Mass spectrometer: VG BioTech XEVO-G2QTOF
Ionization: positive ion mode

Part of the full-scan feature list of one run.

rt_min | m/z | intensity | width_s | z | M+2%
6.95 | 633.336 | 2.6e2 | 10 | - | -
6.95 | 990.571 | 2.0e2 | 13 | - | -
6.95 | 228.195 | 1.9e2 | 12 | - | -
6.95 | 634.311 | 1.5e2 | 10 | - | -
6.97 | 169.977 | 3.0e2 | 12 | - | -
6.97 | 217.192 | 2.0e2 | 9 | - | -
6.97 | 407.287 | 1.6e2 | 10 | - | -
6.97 | 269.221 | 1.5e2 | 7 | - | -
7.01 | 472.278 | 4.4e2 | 12 | - | -
7.01 | 423.292 | 3.3e2 | 7 | - | -
7.01 | 309.192 | 1.8e2 | 7 | - | -
7.01 | 188.954 | 1.5e2 | 16 | - | -
7.03 | 995.491 | 7.5e2 | 6 | - | -
7.03 | 958.553 | 7.0e2 | 6 | 1 | -
7.03 | 517.335 | 4.1e2 | 3 | - | -
7.03 | 958.596 | 2.3e2 | 4 | - | -
7.03 | 223.062 | 1.5e2 | 3 | - | -
7.06 | 158.961 | 4.9e2 | 21 | - | -
7.06 | 425.305 | 2.5e2 | 5 | - | -
7.06 | 324.225 | 1.4e2 | 2 | - | -
7.06 | 287.234 | 1.3e2 | 7 | - | -
7.07 | 758.570 | 2.1e2 | 10 | - | -
7.07 | 110.020 | 1.8e2 | 7 | - | -
7.07 | 511.236 | 1.7e2 | 2 | - | -
7.07 | 293.215 | 1.6e2 | 6 | - | -
7.07 | 441.311 | 1.6e2 | 3 | - | -
7.08 | 517.345 | 1.8e2 | 2 | - | -
7.08 | 437.257 | 1.8e2 | 3 | - | -
7.08 | 214.090 | 1.8e2 | 7 | - | -
7.08 | 311.220 | 1.5e2 | 5 | - | -
7.08 | 470.277 | 1.3e2 | 6 | - | -
7.09 | 467.230 | 2.1e2 | 6 | - | -
7.09 | 281.153 | 1.7e2 | 2 | - | -
7.09 | 533.212 | 1.4e2 | 3 | - | -
7.09 | 186.955 | 1.4e2 | 4 | - | -
7.09 | 973.545 | 3.4e2 | 2 | - | -
7.09 | 184.983 | 2.5e2 | 14 | - | -
7.09 | 221.193 | 2.1e2 | 2 | - | -
7.09 | 199.171 | 1.5e2 | 5 | - | -
7.09 | 495.260 | 1.5e2 | 4 | - | -
7.09 | 443.317 | 1.4e2 | 7 | - | -
7.09 | 113.016 | 1.4e2 | 16 | - | -
7.10 | 185.152 | 1.7e2 | 7 | - | -
7.10 | 533.340 | 1.5e2 | 3 | - | -
7.11 | 502.283 | 4.6e2 | 4 | - | -
7.11 | 110.021 | 2.2e2 | 7 | - | -
7.11 | 149.931 | 2.0e2 | 18 | - | -
7.11 | 529.259 | 2.0e2 | 4 | - | -
7.11 | 268.176 | 3.9e2 | 6 | - | -
7.11 | 486.292 | 3.4e2 | 3 | - | -
7.11 | 91.502 | 1.5e2 | 6 | - | -
7.11 | 147.933 | 1.3e2 | 17 | - | -
7.12 | 527.240 | 6.5e2 | 7 | - | -
7.12 | 311.199 | 5.6e2 | 5 | - | -
7.12 | 976.542 | 2.8e2 | 5 | - | -
7.12 | 505.301 | 2.4e2 | 6 | - | -
7.12 | 163.039 | 2.3e2 | 3 | - | -
7.15 | 530.313 | 6.2e2 | 4 | 1 | -
7.15 | 532.332 | 5.1e2 | 6 | - | -
7.15 | 523.213 | 4.0e2 | 7 | 1 | 38
7.15 | 507.231 | 1.8e2 | 6 | - | -
7.15 | 147.112 | 1.7e2 | 5 | - | -
7.15 | 141.982 | 1.5e2 | 8 | - | -
7.17 | 534.346 | 5.3e2 | 5 | - | -
7.17 | 532.320 | 4.7e2 | 5 | - | -
7.17 | 284.168 | 2.6e2 | 6 | - | -
7.17 | 305.139 | 1.5e2 | 8 | - | -
7.18 | 977.564 | 7.8e2 | 5 | - | -
7.18 | 509.228 | 5.4e2 | 4 | 1 | -
7.18 | 507.302 | 2.7e2 | 6 | - | -
7.18 | 112.519 | 2.4e2 | 13 | - | -
7.18 | 516.320 | 1.9e2 | 2 | - | -
7.18 | 525.236 | 1.9e2 | 5 | - | -
7.18 | 528.251 | 1.7e2 | 7 | - | -
7.18 | 1104.594 | 1.6e2 | 5 | - | -
7.18 | 185.159 | 1.5e2 | 6 | - | -
7.19 | 506.309 | 8.4e2 | 6 | - | -
7.19 | 167.143 | 2.5e2 | 12 | - | -
7.19 | 483.247 | 1.9e2 | 11 | - | -
7.19 | 420.260 | 1.6e2 | 7 | - | -
7.19 | 130.965 | 1.3e2 | 6 | - | -
7.20 | 449.232 | 3.2e2 | 11 | - | -
7.20 | 139.987 | 2.4e2 | 13 | - | -
7.20 | 975.575 | 2.1e2 | 13 | 1 | -
7.20 | 996.504 | 2.0e2 | 7 | - | -
7.20 | 128.949 | 1.9e2 | 9 | - | -
7.20 | 465.231 | 1.4e2 | 8 | - | -
7.20 | 972.559 | 1.4e2 | 12 | - | -
7.20 | 121.063 | 1.3e2 | 3 | - | -
7.21 | 190.956 | 1.5e2 | 10 | - | -
7.21 | 109.101 | 1.3e2 | 7 | - | -
7.23 | 254.086 | 6.6e2 | 5 | - | -
7.23 | 500.313 | 2.3e2 | 11 | - | -
7.23 | 512.294 | 2.2e2 | 7 | - | -
7.23 | 263.142 | 2.2e2 | 8 | - | -
7.23 | 405.239 | 2.1e2 | 6 | - | -
7.23 | 491.251 | 1.8e2 | 7 | - | -
7.25 | 281.154 | 5.6e2 | 9 | - | -
7.25 | 295.205 | 4.8e2 | 9 | - | -
7.25 | 203.178 | 4.6e2 | 11 | - | -
7.25 | 606.351 | 1.8e2 | 8 | - | -
7.29 | 416.236 | 4.6e2 | 9 | - | -
7.29 | 130.049 | 1.9e2 | 13 | - | -
7.29 | 281.149 | 1.8e2 | 11 | - | -
7.29 | 419.266 | 1.4e2 | 6 | - | -
7.30 | 130.007 | 2.1e2 | 6 | - | -
7.30 | 186.957 | 1.7e2 | 5 | - | -
7.30 | 620.360 | 1.5e2 | 7 | - | -
7.31 | 485.243 | 2.8e2 | 3 | - | -
7.31 | 277.179 | 2.2e2 | 2 | - | -
7.33 | 284.167 | 2.3e2 | 7 | - | -
7.33 | 530.314 | 2.0e2 | 2 | - | -
7.34 | 284.178 | 2.6e2 | 4 | - | -
7.34 | 509.233 | 2.1e2 | 3 | - | -
7.34 | 188.960 | 1.6e2 | 24 | - | -
7.35 | 525.220 | 1.8e2 | 7 | - | -
7.35 | 130.967 | 1.6e2 | 14 | - | -
7.35 | 217.158 | 1.6e2 | 6 | - | -
7.36 | 158.958 | 2.4e2 | 6 | - | -
7.36 | 153.126 | 2.1e2 | 6 | - | -
7.42 | 417.243 | 7.3e2 | 7 | - | -
7.42 | 534.339 | 7.2e2 | 5 | - | -
7.42 | 143.069 | 5.4e2 | 5 | - | -
7.42 | 285.611 | 5.4e2 | 5 | - | -
7.42 | 285.186 | 4.1e2 | 7 | - | -
7.42 | 184.986 | 4.1e2 | 11 | - | -
7.42 | 529.240 | 2.3e2 | 7 | - | -
7.42 | 269.187 | 2.1e2 | 8 | - | -
7.42 | 171.080 | 2.1e2 | 6 | - | -
7.42 | 313.206 | 1.7e2 | 4 | - | -
7.43 | 265.159 | 7.8e2 | 8 | - | -
7.43 | 535.239 | 2.8e2 | 4 | - | -
7.43 | 959.563 | 2.8e2 | 7 | - | -
7.43 | 147.075 | 1.8e2 | 6 | - | -
7.45 | 509.227 | 6.9e2 | 5 | - | -
7.45 | 488.298 | 6.1e2 | 5 | - | -
7.45 | 539.225 | 2.5e2 | 5 | - | -
7.45 | 511.265 | 1.5e2 | 8 | - | -
7.47 | 527.232 | 4.7e2 | 2 | - | -
7.47 | 235.207 | 4.6e2 | 7 | - | -
7.47 | 90.508 | 2.5e2 | 8 | - | -
7.47 | 327.193 | 2.2e2 | 5 | - | -
7.47 | 253.221 | 1.7e2 | 5 | - | -
7.47 | 516.327 | 4.6e2 | 5 | 1 | -
7.47 | 217.196 | 2.7e2 | 4 | - | -
7.47 | 758.575 | 2.5e2 | 5 | - | -
7.47 | 156.991 | 1.9e2 | 2 | - | -
7.47 | 182.986 | 1.6e2 | 3 | - | -
7.47 | 483.273 | 1.4e2 | 4 | - | -
7.47 | 539.212 | 1.4e2 | 2 | - | -
7.49 | 203.182 | 3.3e2 | 7 | - | -
7.49 | 283.168 | 2.4e2 | 5 | - | -
7.49 | 504.292 | 2.1e2 | 9 | - | -
7.49 | 135.080 | 2.0e2 | 14 | - | -
7.49 | 112.520 | 2.3e2 | 3 | - | -
7.49 | 125.094 | 1.5e2 | 9 | - | -
7.49 | 519.241 | 1.4e2 | 3 | - | -
7.49 | 527.248 | 1.4e2 | 5 | - | -
7.50 | 253.214 | 2.0e2 | 2 | - | -
7.50 | 169.978 | 2.0e2 | 8 | - | -
7.50 | 217.162 | 1.7e2 | 2 | - | -
7.50 | 532.324 | 2.2e2 | 3 | - | -
7.50 | 519.254 | 2.0e2 | 2 | - | -
7.50 | 195.996 | 1.8e2 | 2 | - | -
7.50 | 121.063 | 1.7e2 | 2 | - | -
7.50 | 112.516 | 1.5e2 | 4 | - | -
7.51 | 158.961 | 4.8e2 | 21 | - | -
7.51 | 537.256 | 3.9e2 | 2 | - | -
7.51 | 311.205 | 3.0e2 | 1 | - | -
7.51 | 233.190 | 2.1e2 | 2 | - | -
7.51 | 235.170 | 2.1e2 | 2 | - | -
7.51 | 758.564 | 2.9e2 | 4 | - | -
7.51 | 519.233 | 2.9e2 | 3 | - | -
7.51 | 111.521 | 3.7e2 | 6 | - | -
7.51 | 295.228 | 3.3e2 | 4 | - | -
7.51 | 190.955 | 1.6e2 | 5 | - | -
7.52 | 325.237 | 3.0e2 | 2 | - | -
7.52 | 525.229 | 1.6e2 | 5 | - | -
7.52 | 454.276 | 2.0e2 | 4 | - | -
7.52 | 143.037 | 1.9e2 | 6 | - | -
7.52 | 223.986 | 1.7e2 | 3 | - | -
7.52 | 199.173 | 1.6e2 | 4 | - | -
7.55 | 454.266 | 4.1e2 | 4 | 1 | -
7.55 | 91.504 | 2.4e2 | 4 | - | -
7.55 | 317.284 | 2.1e2 | 4 | - | -
7.55 | 485.243 | 2.0e2 | 6 | - | -
7.56 | 471.279 | 5.3e2 | 8 | - | -
7.56 | 149.932 | 2.3e2 | 5 | - | -
7.56 | 515.289 | 2.3e2 | 4 | - | -
7.56 | 486.276 | 1.8e2 | 4 | - | -
7.56 | 197.152 | 1.3e2 | 7 | - | -
7.57 | 471.272 | 8.1e2 | 4 | 1 | -
7.57 | 451.243 | 3.4e2 | 4 | - | -
7.57 | 433.245 | 2.3e2 | 3 | - | -
7.57 | 251.201 | 1.4e2 | 4 | - | -
7.57 | 293.189 | 2.4e2 | 5 | - | -
7.57 | 516.269 | 1.9e2 | 4 | - | -
7.57 | 182.962 | 1.7e2 | 2 | - | -
7.59 | 306.616 | 3.1e2 | 2 | - | -
7.59 | 485.258 | 2.7e2 | 7 | - | -
7.59 | 560.338 | 2.6e2 | 6 | - | -
7.59 | 504.281 | 1.9e2 | 4 | - | -
7.59 | 530.309 | 1.3e2 | 6 | - | -
7.59 | 433.228 | 1.3e2 | 4 | - | -
7.59 | 531.308 | 2.5e2 | 4 | - | -
7.59 | 437.259 | 2.5e2 | 4 | - | -
7.59 | 307.117 | 2.4e2 | 5 | - | -
7.59 | 486.289 | 1.9e2 | 3 | - | -
7.59 | 487.269 | 1.4e2 | 6 | - | -
7.59 | 758.592 | 1.3e2 | 3 | - | -
7.60 | 496.279 | 8.2e2 | 2 | - | -
7.60 | 327.130 | 3.3e2 | 8 | - | -
7.60 | 311.199 | 2.9e2 | 4 | - | -
7.60 | 295.224 | 2.8e2 | 4 | - | -
7.60 | 433.237 | 2.1e2 | 3 | - | -
7.61 | 139.986 | 3.2e2 | 2 | - | -
7.61 | 553.235 | 3.2e2 | 6 | 1 | -
7.61 | 153.127 | 2.0e2 | 2 | - | -
7.61 | 470.257 | 1.7e2 | 3 | - | -
7.61 | 502.282 | 1.3e2 | 2 | - | -
7.61 | 491.299 | 5.5e2 | 4 | - | -
7.61 | 487.288 | 1.5e2 | 2 | - | -
7.62 | 491.304 | 5.0e2 | 3 | - | -
7.62 | 717.382 | 3.1e2 | 3 | - | -
7.62 | 283.176 | 1.5e2 | 2 | - | -
7.63 | 496.263 | 3.9e2 | 3 | - | -
7.63 | 128.951 | 1.5e2 | 2 | - | -
7.63 | 186.976 | 1.6e2 | 5 | - | -
7.63 | 465.234 | 1.5e2 | 3 | - | -
7.64 | 437.263 | 3.3e2 | 4 | - | -
7.64 | 454.264 | 2.9e2 | 5 | - | -
7.64 | 515.283 | 1.7e2 | 2 | - | -
7.64 | 223.985 | 1.5e2 | 3 | - | -
7.64 | 469.268 | 1.5e2 | 4 | - | -
7.64 | 490.302 | 1.6e2 | 2 | - | -
7.65 | 417.240 | 3.2e2 | 5 | - | -
7.65 | 293.212 | 2.5e2 | 2 | - | -
7.65 | 1003.581 | 1.6e2 | 2 | - | -
7.66 | 509.229 | 8.0e2 | 4 | 1 | -
7.66 | 293.205 | 1.3e2 | 7 | - | -
7.67 | 158.003 | 3.6e2 | 6 | - | -
7.67 | 130.967 | 1.8e2 | 7 | - | -
7.67 | 275.197 | 1.7e2 | 4 | - | -
7.67 | 509.238 | 7.5e2 | 4 | - | -
7.67 | 311.197 | 2.4e2 | 5 | - | -
7.67 | 131.533 | 1.6e2 | 4 | - | -
7.67 | 758.563 | 1.5e2 | 4 | - | -
7.70 | 265.163 | 2.3e2 | 4 | - | -
7.70 | 213.185 | 1.7e2 | 3 | - | -
7.70 | 178.989 | 1.5e2 | 4 | - | -
7.70 | 102.033 | 1.4e2 | 6 | - | -
7.71 | 502.314 | 1.6e2 | 5 | - | -
7.71 | 251.202 | 1.5e2 | 3 | - | -
7.71 | 195.995 | 1.3e2 | 19 | - | -
7.71 | 283.170 | 3.0e2 | 4 | - | -
7.71 | 418.253 | 2.2e2 | 3 | - | -
7.71 | 452.256 | 2.0e2 | 3 | - | -
7.72 | 451.247 | 7.0e2 | 4 | - | -
7.72 | 90.505 | 4.0e2 | 17 | - | -
7.72 | 188.956 | 2.0e2 | 5 | - | -
7.72 | 514.314 | 3.7e2 | 4 | - | -
7.72 | 267.172 | 3.0e2 | 5 | - | -
7.72 | 113.018 | 2.9e2 | 3 | - | -
7.72 | 489.311 | 2.2e2 | 5 | - | -
7.72 | 139.991 | 2.2e2 | 3 | - | -
7.72 | 135.078 | 1.8e2 | 1 | - | -
7.72 | 223.983 | 1.8e2 | 1 | - | -
7.72 | 112.522 | 1.5e2 | 2 | - | -
7.72 | 140.995 | 1.4e2 | 9 | - | -
7.73 | 486.283 | 2.1e2 | 2 | - | -
7.73 | 169.977 | 1.9e2 | 2 | - | -
7.73 | 197.153 | 1.6e2 | 6 | - | -
7.73 | 130.008 | 2.6e2 | 1 | - | -
7.73 | 163.040 | 1.8e2 | 4 | - | -
7.74 | 507.208 | 2.9e2 | 2 | - | -
7.74 | 131.533 | 1.6e2 | 2 | - | -
7.74 | 223.993 | 1.3e2 | 3 | - | -
7.74 | 471.272 | 4.1e2 | 3 | - | -
7.74 | 91.502 | 2.3e2 | 8 | - | -
7.74 | 186.979 | 1.9e2 | 2 | - | -
7.74 | 130.050 | 1.8e2 | 6 | - | -
7.74 | 163.146 | 1.6e2 | 2 | - | -
7.74 | 190.958 | 2.0e2 | 3 | - | -
7.74 | 121.065 | 1.9e2 | 2 | - | -
7.74 | 147.931 | 1.9e2 | 9 | - | -
7.74 | 417.235 | 1.7e2 | 4 | - | -
7.74 | 186.961 | 1.6e2 | 2 | - | -
7.74 | 1003.828 | 1.3e2 | 5 | - | -
7.75 | 169.086 | 8.3e2 | 2 | - | -
7.75 | 469.264 | 5.0e2 | 2 | - | -
7.75 | 158.006 | 3.2e2 | 3 | - | -
7.75 | 267.178 | 2.9e2 | 5 | 1 | -
7.75 | 293.211 | 2.3e2 | 3 | - | -
7.75 | 511.192 | 2.0e2 | 1 | - | -
7.75 | 163.036 | 1.5e2 | 4 | - | -
7.75 | 267.171 | 4.0e2 | 1 | - | -
7.75 | 507.226 | 1.4e2 | 2 | - | -
7.76 | 169.976 | 2.0e2 | 4 | - | -
7.77 | 139.987 | 3.3e2 | 11 | - | -
7.77 | 436.254 | 2.3e2 | 3 | - | -
7.77 | 758.570 | 1.8e2 | 7 | - | -
7.77 | 251.197 | 1.7e2 | 4 | - | -
7.78 | 158.963 | 4.4e2 | 6 | - | -
7.78 | 509.227 | 2.3e2 | 5 | - | -
7.78 | 265.159 | 1.7e2 | 6 | - | -
7.78 | 223.989 | 1.7e2 | 4 | - | -
7.78 | 116.071 | 1.5e2 | 3 | - | -
7.79 | 251.202 | 2.8e2 | 5 | - | -
7.79 | 199.170 | 2.4e2 | 4 | - | -
7.79 | 415.216 | 1.8e2 | 3 | - | -
7.79 | 525.247 | 1.5e2 | 2 | - | -
7.79 | 434.237 | 5.3e2 | 4 | - | -
7.79 | 525.223 | 4.8e2 | 5 | 1 | -
7.79 | 283.606 | 2.4e2 | 3 | - | -
7.79 | 268.177 | 1.5e2 | 7 | - | -
7.80 | 530.311 | 1.6e2 | 3 | - | -
7.81 | 415.228 | 3.4e2 | 4 | 1 | -
7.81 | 267.169 | 3.3e2 | 3 | - | -
7.81 | 269.211 | 2.8e2 | 7 | - | -
7.82 | 453.266 | 3.3e2 | 3 | - | -
7.82 | 295.202 | 1.5e2 | 3 | - | -
7.82 | 90.506 | 4.2e2 | 4 | - | -
7.82 | 293.212 | 2.4e2 | 4 | - | -
7.82 | 148.060 | 1.8e2 | 8 | - | -
7.83 | 135.080 | 2.6e2 | 5 | - | -
7.83 | 453.249 | 2.4e2 | 3 | - | -
7.85 | 113.014 | 3.0e2 | 5 | - | -
7.85 | 102.034 | 2.0e2 | 7 | - | -
7.85 | 188.957 | 1.8e2 | 6 | - | -
7.86 | 295.225 | 2.5e2 | 3 | - | -
7.86 | 141.982 | 1.4e2 | 9 | - | -
7.86 | 111.522 | 3.4e2 | 8 | - | -
7.86 | 112.519 | 3.3e2 | 7 | - | -
7.86 | 147.928 | 2.2e2 | 4 | - | -
7.86 | 163.036 | 1.7e2 | 3 | - | -
7.86 | 190.956 | 1.6e2 | 9 | - | -
7.87 | 158.960 | 3.9e2 | 3 | - | -
7.87 | 111.521 | 3.5e2 | 6 | - | -
7.87 | 110.020 | 2.3e2 | 8 | - | -
7.87 | 121.063 | 2.1e2 | 1 | - | -
7.87 | 275.199 | 1.6e2 | 2 | - | -
7.87 | 470.276 | 1.5e2 | 6 | - | -
7.87 | 130.049 | 2.2e2 | 5 | - | -
7.87 | 269.215 | 1.6e2 | 2 | - | -
7.87 | 163.149 | 1.4e2 | 2 | - | -
7.88 | 469.259 | 3.6e2 | 10 | 1 | -
7.88 | 213.188 | 2.2e2 | 3 | - | -
7.88 | 130.965 | 1.5e2 | 2 | - | -
7.88 | 169.978 | 1.9e2 | 3 | - | -
7.88 | 182.961 | 1.7e2 | 1 | - | -
7.88 | 181.155 | 1.4e2 | 2 | - | -
7.88 | 110.017 | 1.4e2 | 2 | - | -
7.89 | 319.305 | 2.5e2 | 3 | - | -
7.89 | 758.574 | 1.7e2 | 6 | - | -
7.89 | 116.074 | 1.6e2 | 2 | - | -
7.89 | 407.284 | 1.5e2 | 4 | - | -
7.90 | 281.248 | 2.5e2 | 4 | - | -
7.90 | 181.158 | 1.4e2 | 2 | - | -
7.91 | 415.229 | 4.2e2 | 2 | - | -
7.91 | 110.022 | 2.3e2 | 2 | - | -
7.91 | 156.989 | 1.9e2 | 1 | - | -
7.91 | 532.320 | 1.9e2 | 3 | - | -
7.91 | 269.207 | 1.9e2 | 1 | - | -
7.91 | 525.222 | 4.5e2 | 7 | 1 | -
7.91 | 188.956 | 2.0e2 | 1 | - | -
7.91 | 546.310 | 1.3e2 | 4 | - | -
7.92 | 283.242 | 3.0e2 | 3 | - | -
7.92 | 130.049 | 2.3e2 | 2 | - | -
7.92 | 213.183 | 2.2e2 | 2 | - | -
7.92 | 251.201 | 1.4e2 | 3 | - | -
7.92 | 407.300 | 1.3e2 | 6 | - | -
7.92 | 111.525 | 2.1e2 | 3 | - | -
7.93 | 90.507 | 3.0e2 | 4 | - | -
7.93 | 487.269 | 2.9e2 | 4 | - | -
7.93 | 470.269 | 1.6e2 | 7 | - | -
7.93 | 514.309 | 2.7e2 | 3 | - | -
7.94 | 502.314 | 2.2e2 | 4 | - | -
7.96 | 125.095 | 6.7e2 | 6 | - | -
7.96 | 123.082 | 5.3e2 | 6 | - | -
7.96 | 959.569 | 3.1e2 | 5 | - | -
7.96 | 981.496 | 2.5e2 | 6 | - | -
7.96 | 276.606 | 2.5e2 | 5 | - | -
7.96 | 147.932 | 1.8e2 | 8 | - | -
7.98 | 435.252 | 7.9e2 | 6 | - | -
7.98 | 986.595 | 7.7e2 | 5 | 1 | -
7.98 | 417.239 | 6.5e2 | 5 | 1 | -
7.98 | 455.268 | 3.2e2 | 7 | - | -
7.98 | 275.622 | 2.6e2 | 5 | - | -
7.98 | 276.109 | 2.5e2 | 6 | - | -
7.98 | 963.512 | 2.4e2 | 7 | - | -
7.98 | 987.623 | 1.3e2 | 5 | - | -
8.01 | 509.224 | 7.2e2 | 7 | - | -
8.01 | 493.235 | 4.0e2 | 8 | - | -
8.01 | 135.082 | 1.9e2 | 9 | - | -
8.02 | 516.354 | 2.7e2 | 6 | - | -
8.02 | 199.167 | 1.5e2 | 4 | - | -
8.03 | 437.266 | 7.4e2 | 5 | 1 | -
8.03 | 494.241 | 2.5e2 | 5 | - | -
8.04 | 500.337 | 3.4e2 | 6 | - | -
8.04 | 141.982 | 2.2e2 | 7 | - | -
